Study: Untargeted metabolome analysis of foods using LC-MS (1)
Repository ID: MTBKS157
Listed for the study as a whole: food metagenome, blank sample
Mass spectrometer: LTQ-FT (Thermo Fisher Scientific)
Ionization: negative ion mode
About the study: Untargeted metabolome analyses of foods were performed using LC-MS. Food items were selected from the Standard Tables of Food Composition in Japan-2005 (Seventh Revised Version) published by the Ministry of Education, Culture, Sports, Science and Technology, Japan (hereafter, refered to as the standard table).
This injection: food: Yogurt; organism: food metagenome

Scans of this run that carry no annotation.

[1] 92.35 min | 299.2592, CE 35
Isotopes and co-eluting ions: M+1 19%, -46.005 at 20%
low abundance (0-10%) | 171.214	256.168	199.119	284.156	215.120	223.230
less abundant (10-50%) | 263.936	283.223	263.310	261.962	185.098	226.152
abundant (50-100%) | 281.229	253.318

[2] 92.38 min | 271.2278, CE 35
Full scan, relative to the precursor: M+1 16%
low abundance (0-10%) | 255.083	210.991	197.151	251.117	92.884	229.080	243.100	213.047
less abundant (10-50%) | 235.120	226.960
abundant (50-100%) | 253.157	225.220

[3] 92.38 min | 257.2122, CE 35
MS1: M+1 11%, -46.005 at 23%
low abundance (0-10%) | 93.042	222.264	220.982	202.944	196.993	151.020	153.149	242.859	237.037	162.844
less abundant (10-50%) | 211.162	241.212	213.188
abundant (50-100%) | 239.056

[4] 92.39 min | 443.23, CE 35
low abundance (0-10%) | 381.398	355.092	385.186	368.908	283.251	275.101
less abundant (10-50%) | 424.710	337.295	353.318	371.273	408.172	400.945	390.385
abundant (50-100%) | 387.445

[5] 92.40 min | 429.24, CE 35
less abundant (10-50%) | 341.267	337.060	386.190	275.061	325.218	345.303	413.018	323.297	369.174	371.114	315.086
abundant (50-100%) | 411.395	393.337	385.334

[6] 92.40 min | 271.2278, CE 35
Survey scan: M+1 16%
low abundance (0-10%) | 237.148	214.956	213.228	189.046	202.918	231.185	257.121	258.076	160.837	157.193	127.066
less abundant (10-50%) | 229.111
abundant (50-100%) | 211.254	255.276

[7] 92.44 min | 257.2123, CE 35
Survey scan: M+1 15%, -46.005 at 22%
low abundance (0-10%) | 215.088	179.071	229.193	74.888	141.028	214.272	196.987
less abundant (10-50%) | 213.125	241.209	220.981	195.058	227.204
abundant (50-100%) | 239.145	211.156

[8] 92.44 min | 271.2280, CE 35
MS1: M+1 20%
low abundance (0-10%) | 139.136	251.260	211.168	187.059	213.101	109.075
less abundant (10-50%) | 227.148	235.267	255.183
abundant (50-100%) | 253.218	225.275

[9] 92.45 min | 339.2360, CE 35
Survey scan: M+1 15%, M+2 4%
low abundance (0-10%) | 169.971	303.179	283.030	278.973	197.246	170.961	281.156
less abundant (10-50%) | 323.287	271.339	184.034
abundant (50-100%) | 321.241	182.956

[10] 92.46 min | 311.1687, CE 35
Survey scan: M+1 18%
low abundance (0-10%) | 267.260	169.919	225.119	243.288	254.096	225.984	198.089	274.978	199.209
less abundant (10-50%) | 293.290	249.258	184.020	197.110
abundant (50-100%) | 182.950

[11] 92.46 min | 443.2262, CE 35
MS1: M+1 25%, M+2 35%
less abundant (10-50%) | 353.298	389.009	426.084	322.049	355.151	398.799	409.166	381.226	345.132	375.410	383.290	399.960
abundant (50-100%) | 387.386	425.262

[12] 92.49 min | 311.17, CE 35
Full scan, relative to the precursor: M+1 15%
low abundance (0-10%) | 239.154	169.931	98.861	255.089	240.154	212.049
less abundant (10-50%) | 249.173	293.262	183.961	247.296	197.978	197.117	267.253
abundant (50-100%) | 183.062

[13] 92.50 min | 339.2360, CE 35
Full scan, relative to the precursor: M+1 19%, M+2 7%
low abundance (0-10%) | 295.234	184.028	322.125	271.219	303.359	197.036	197.958	293.814	267.119	225.012	249.224
less abundant (10-50%) | 182.944	323.294
abundant (50-100%) | 321.243

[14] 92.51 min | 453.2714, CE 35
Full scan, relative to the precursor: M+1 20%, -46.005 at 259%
low abundance (0-10%) | 395.452	417.323	269.315	255.190	429.226	409.122	439.454	393.460	347.321	410.766
less abundant (10-50%) | 434.944	390.436
abundant (50-100%) | 407.398

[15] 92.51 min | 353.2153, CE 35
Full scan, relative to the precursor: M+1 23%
low abundance (0-10%) | 259.285	309.234	316.854	336.089	285.230
less abundant (10-50%) | 337.176
abundant (50-100%) | 335.259

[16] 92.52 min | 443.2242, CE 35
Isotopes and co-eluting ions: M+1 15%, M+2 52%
low abundance (0-10%) | 311.301	398.418	355.122	277.130	397.218	383.382	335.198
less abundant (10-50%) | 424.946	388.915	353.328	399.159	425.755	407.340
abundant (50-100%) | 387.406

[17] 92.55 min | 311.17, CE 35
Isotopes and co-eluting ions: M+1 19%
low abundance (0-10%) | 225.035	198.161	212.120	226.033	274.878	239.086	211.116
less abundant (10-50%) | 293.165	249.217	183.999	247.290	267.287	197.048
abundant (50-100%) | 182.949

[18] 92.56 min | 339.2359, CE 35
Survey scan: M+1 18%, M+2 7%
low abundance (0-10%) | 271.200	239.208	196.958	311.297	170.024	129.110	267.251	294.280
less abundant (10-50%) | 323.350	322.140	295.297	184.160
abundant (50-100%) | 321.284	183.079

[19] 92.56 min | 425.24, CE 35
low abundance (0-10%) | 388.053	358.074	295.303	353.369	335.129	355.207	367.337	327.326
less abundant (10-50%) | 381.265	363.318	379.285	389.224	380.109
abundant (50-100%) | 407.396

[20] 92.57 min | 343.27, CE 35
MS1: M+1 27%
low abundance (0-10%) | 281.331	283.227	299.222	301.237	327.657	297.273	284.828	312.340
abundant (50-100%) | 325.340

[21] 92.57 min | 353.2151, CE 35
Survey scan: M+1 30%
low abundance (0-10%) | 336.117	316.907	325.307	269.336	172.885	182.801	307.279	308.736	311.359
less abundant (10-50%) | 337.204
abundant (50-100%) | 335.263

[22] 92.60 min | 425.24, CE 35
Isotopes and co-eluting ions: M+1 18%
low abundance (0-10%) | 277.130	383.087	152.998	183.925
less abundant (10-50%) | 380.901	408.071	353.375	367.311	389.428	379.053	251.200	298.030	345.425
abundant (50-100%) | 407.312

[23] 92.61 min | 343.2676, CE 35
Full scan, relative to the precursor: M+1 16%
low abundance (0-10%) | 327.250	299.354	307.101	249.249	283.181	251.273	269.295	300.005	155.113	194.947	207.217	293.248
less abundant (10-50%) | 311.267
abundant (50-100%) | 325.308

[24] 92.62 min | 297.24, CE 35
low abundance (0-10%) | 197.913	254.114	185.058	225.124	235.268	199.134	226.185	280.128
less abundant (10-50%) | 261.926	184.047	196.981
abundant (50-100%) | 253.257	279.234	183.057

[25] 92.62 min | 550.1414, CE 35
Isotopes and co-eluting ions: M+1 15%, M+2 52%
low abundance (0-10%) | 201.863	494.135	463.392
less abundant (10-50%) | 531.671	532.345	505.236	341.207	493.378	504.009	511.486	469.862
abundant (50-100%) | 454.262	219.839	514.049

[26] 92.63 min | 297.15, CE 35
low abundance (0-10%) | 269.296	169.933	211.958	251.265	227.247	239.185	236.110	241.101
less abundant (10-50%) | 261.990	183.953	281.212	197.102
abundant (50-100%) | 279.287	182.990

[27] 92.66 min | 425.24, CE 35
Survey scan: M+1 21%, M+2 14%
low abundance (0-10%) | 255.167
less abundant (10-50%) | 379.705	351.216	406.806	381.359	337.048	353.424	365.202	389.984	340.980	408.315	363.287	389.171
abundant (50-100%) | 407.501

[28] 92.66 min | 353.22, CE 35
low abundance (0-10%) | 317.339	334.277	183.061	285.095	325.354	283.160	269.045	307.368	241.176	255.126	318.123
less abundant (10-50%) | 337.396	259.218
abundant (50-100%) | 335.371

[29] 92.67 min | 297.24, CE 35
low abundance (0-10%) | 198.004	281.203	233.177	169.893	261.271	234.195	269.318
less abundant (10-50%) | 261.933	184.076	225.199	197.064
abundant (50-100%) | 253.296	182.948	279.275

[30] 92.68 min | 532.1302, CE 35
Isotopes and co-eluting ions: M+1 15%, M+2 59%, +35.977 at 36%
low abundance (0-10%) | 355.175	243.889
less abundant (10-50%) | 497.337	495.589	513.522	481.292	514.327	285.015	494.261	257.891	486.118	242.899	488.788
abundant (50-100%) | 496.320

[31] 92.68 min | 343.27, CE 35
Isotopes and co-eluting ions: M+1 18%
low abundance (0-10%) | 327.375	259.049	283.231	255.288
abundant (50-100%) | 325.353

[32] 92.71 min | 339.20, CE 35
low abundance (0-10%) | 294.863	184.021	277.313	311.207	239.283	245.077	271.184	276.275	128.911	285.155
less abundant (10-50%) | 323.286	197.076
abundant (50-100%) | 321.286	182.948

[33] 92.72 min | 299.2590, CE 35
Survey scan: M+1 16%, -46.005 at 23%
low abundance (0-10%) | 261.924	151.073	267.227	257.052	254.036	282.119	227.145	184.866
less abundant (10-50%) | 283.085	255.207	263.878	263.200	284.238
abundant (50-100%) | 281.154

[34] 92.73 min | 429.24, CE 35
less abundant (10-50%) | 410.455	393.727	392.300	383.204	385.754	373.428	303.224	371.271	311.162	267.206	413.244
abundant (50-100%) | 341.380	339.350	411.447

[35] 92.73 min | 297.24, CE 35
low abundance (0-10%) | 235.199	197.056	261.093	198.055	211.997	227.261	269.232	239.297
less abundant (10-50%) | 261.957	183.956	225.104
abundant (50-100%) | 253.266	182.921	279.313

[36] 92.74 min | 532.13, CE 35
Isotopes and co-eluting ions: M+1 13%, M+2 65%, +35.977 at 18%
low abundance (0-10%) | 513.339	272.112
less abundant (10-50%) | 495.479	514.242	242.964	514.947	244.060	313.090	497.258	285.030	425.242	257.794	485.490
abundant (50-100%) | 496.246

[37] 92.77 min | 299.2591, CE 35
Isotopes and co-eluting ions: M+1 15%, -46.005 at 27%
low abundance (0-10%) | 237.092	250.972	184.999	267.062	257.085	172.022
less abundant (10-50%) | 261.902	263.026	263.872	227.182
abundant (50-100%) | 281.284	253.210	283.192	255.195

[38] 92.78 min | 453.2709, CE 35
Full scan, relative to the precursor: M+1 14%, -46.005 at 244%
low abundance (0-10%) | 417.165	436.031	390.734	409.096	201.068	243.058	249.121
less abundant (10-50%) | 435.200
abundant (50-100%) | 407.423

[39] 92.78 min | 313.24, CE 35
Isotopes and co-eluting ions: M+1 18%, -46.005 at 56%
low abundance (0-10%) | 250.740	199.064	213.271	241.154	296.262	239.272	186.132	227.166
less abundant (10-50%) | 269.208	297.193	267.234	253.307	277.244
abundant (50-100%) | 295.188

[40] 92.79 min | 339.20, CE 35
low abundance (0-10%) | 275.298	295.276	196.977	239.157	311.388	303.173	225.160	169.896	268.163
less abundant (10-50%) | 323.201	277.326	184.015
abundant (50-100%) | 321.353	183.035

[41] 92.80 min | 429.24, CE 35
less abundant (10-50%) | 357.229	393.387	385.338	355.284	395.427	401.324	385.940	258.018	161.081	410.256	199.046
abundant (50-100%) | 341.413	411.452	413.119

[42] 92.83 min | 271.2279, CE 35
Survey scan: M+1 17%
low abundance (0-10%) | 209.198	251.144	211.061	92.883	129.103	255.307
less abundant (10-50%) | 227.229	235.294
abundant (50-100%) | 253.190

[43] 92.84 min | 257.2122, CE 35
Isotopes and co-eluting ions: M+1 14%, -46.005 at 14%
low abundance (0-10%) | 199.066	167.158	195.243	184.954	228.992	130.090	221.065	202.852	87.055
less abundant (10-50%) | 211.210	241.145	213.228	93.000
abundant (50-100%) | 239.200

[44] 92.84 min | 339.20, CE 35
low abundance (0-10%) | 271.312	197.089	281.119	322.231	253.056	263.271	239.058	170.031
less abundant (10-50%) | 323.367	277.270	184.021	295.176
abundant (50-100%) | 321.260	183.038

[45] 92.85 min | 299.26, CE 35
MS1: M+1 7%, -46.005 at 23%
low abundance (0-10%) | 199.191	284.089	169.000	263.260	184.992	262.064	263.905	267.029	215.270	271.022
less abundant (10-50%) | 283.279	254.745	209.080
abundant (50-100%) | 281.239

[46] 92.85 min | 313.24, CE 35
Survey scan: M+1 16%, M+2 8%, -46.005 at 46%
low abundance (0-10%) | 249.297	297.264	227.106	219.127	212.947	199.100	184.067	186.026	271.085	211.217
less abundant (10-50%) | 185.093	253.252
abundant (50-100%) | 251.224	295.129

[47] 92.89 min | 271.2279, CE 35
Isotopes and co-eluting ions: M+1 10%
low abundance (0-10%) | 255.035	209.102	242.850	141.016	251.283
less abundant (10-50%) | 227.135
abundant (50-100%) | 253.308	225.218

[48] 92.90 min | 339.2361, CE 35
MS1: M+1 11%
low abundance (0-10%) | 184.072	226.048	196.974	198.212	239.009	279.329	322.051	297.016	275.034
less abundant (10-50%) | 182.991	323.290	271.323	295.223
abundant (50-100%) | 321.250

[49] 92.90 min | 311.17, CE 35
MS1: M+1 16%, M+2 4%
low abundance (0-10%) | 247.297	239.154	169.900	197.989	212.084	275.282	254.160	248.289
less abundant (10-50%) | 293.261	249.282	183.976	197.012	267.320
abundant (50-100%) | 183.047

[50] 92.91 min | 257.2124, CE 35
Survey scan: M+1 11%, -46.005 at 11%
low abundance (0-10%) | 197.048	145.069	241.176	184.832	93.000	228.280	168.894	134.876	110.893	130.073
less abundant (10-50%) | 213.156	221.011	195.047
abundant (50-100%) | 239.084

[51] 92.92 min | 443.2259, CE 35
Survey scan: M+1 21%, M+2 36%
low abundance (0-10%) | 389.255	359.155	365.343	371.452
less abundant (10-50%) | 293.154	399.378	426.392	397.253	202.989	179.007	424.318
abundant (50-100%) | 387.400	353.377	425.213

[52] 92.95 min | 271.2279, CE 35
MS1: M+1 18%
low abundance (0-10%) | 255.293	197.228	211.106	209.223
less abundant (10-50%) | 227.033	235.237	251.268
abundant (50-100%) | 253.187

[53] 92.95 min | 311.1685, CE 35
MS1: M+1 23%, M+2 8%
low abundance (0-10%) | 267.313	197.010	198.062	239.039	226.160	227.183	169.879
less abundant (10-50%) | 293.109	249.221	184.045
abundant (50-100%) | 183.056

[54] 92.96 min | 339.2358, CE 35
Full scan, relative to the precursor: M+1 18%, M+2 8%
low abundance (0-10%) | 197.064	296.268	225.225	184.065	198.035	245.094	253.160	311.247
less abundant (10-50%) | 323.265	277.349	271.269	295.190
abundant (50-100%) | 321.338	183.086

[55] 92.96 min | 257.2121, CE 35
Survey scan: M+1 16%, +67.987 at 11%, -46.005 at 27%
low abundance (0-10%) | 130.116	215.154	213.909	212.197
less abundant (10-50%) | 213.043	195.222	229.198	220.874	173.147	93.053	218.875
abundant (50-100%) | 239.274	211.144	241.151

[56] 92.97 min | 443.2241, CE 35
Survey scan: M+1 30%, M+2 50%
low abundance (0-10%) | 179.066	327.163	249.286
less abundant (10-50%) | 399.279	237.256	259.076	355.437	407.257	293.066	390.479	337.388
abundant (50-100%) | 425.306	353.265	389.411

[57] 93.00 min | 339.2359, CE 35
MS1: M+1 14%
low abundance (0-10%) | 271.249	295.251	184.020	170.021	196.847	239.168	245.132	282.986
less abundant (10-50%) | 323.271
abundant (50-100%) | 321.258	182.971

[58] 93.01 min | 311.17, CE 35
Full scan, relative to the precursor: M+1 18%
low abundance (0-10%) | 247.194	197.169	169.979	212.191	239.162	251.242	198.134	211.064	226.164
less abundant (10-50%) | 293.224	184.010	267.198
abundant (50-100%) | 183.006

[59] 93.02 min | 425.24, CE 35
less abundant (10-50%) | 408.454	379.422	363.310	299.097	201.146	388.282	353.673	329.198	377.120
abundant (50-100%) | 407.371	381.057	406.680	353.061	389.758

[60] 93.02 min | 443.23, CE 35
low abundance (0-10%) | 178.951	382.946	413.475	385.324	331.388
less abundant (10-50%) | 425.345	353.261	389.443	355.265	399.488	388.658	293.145	337.402
abundant (50-100%) | 387.470
